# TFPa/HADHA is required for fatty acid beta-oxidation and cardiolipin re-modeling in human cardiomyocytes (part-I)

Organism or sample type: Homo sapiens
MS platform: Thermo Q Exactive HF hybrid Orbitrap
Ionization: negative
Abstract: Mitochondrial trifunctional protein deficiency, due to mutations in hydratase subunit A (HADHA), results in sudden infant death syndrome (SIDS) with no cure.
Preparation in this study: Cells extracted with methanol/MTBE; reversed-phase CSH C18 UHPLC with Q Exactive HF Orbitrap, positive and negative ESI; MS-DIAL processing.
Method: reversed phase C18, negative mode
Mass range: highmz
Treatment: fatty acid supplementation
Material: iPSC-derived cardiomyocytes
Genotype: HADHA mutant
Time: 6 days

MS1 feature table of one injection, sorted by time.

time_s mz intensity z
344 1640.225 7.9e4 1
344 1644.153 7.4e4 1
344 1592.187 7.0e4 1
344 1551.097 6.0e4 -
344 1211.042 5.6e4 1
344 1626.211 4.2e4 -
344 1652.200 3.7e4 1
344 1599.218 3.7e4 -
344 1658.203 3.4e4 -
344 1401.045 2.8e4 -
344 1622.116 2.8e4 -
344 1508.104 2.6e4 -
344 1364.951 2.6e4 -
344 1672.191 2.5e4 -
344 1600.148 2.5e4 1
344 1607.159 2.0e4 -
344 1750.221 1.8e4 1
344 1585.186 1.8e4 -
344 1674.174 1.8e4 -
345 1526.174 3.1e4 -
345 1560.181 2.9e4 -
345 1561.187 2.6e4 -
345 1632.202 2.9e4 1
345 1559.142 2.5e4 -
345 1394.094 2.1e4 1
346 1602.211 1.4e5 1
346 1579.141 1.3e5 1
346 1574.213 6.2e4 1
346 1334.098 4.2e4 -
346 1671.182 3.8e4 -
346 1516.161 3.7e4 -
346 1647.144 3.6e4 1
346 1535.146 3.4e4 -
346 1698.228 2.8e4 1
346 1360.113 2.6e4 1
346 1687.211 1.9e4 -
346 1583.148 2.1e4 -
346 1527.178 1.8e4 -
346 1536.193 1.1e5 1
346 1526.073 7.8e4 -
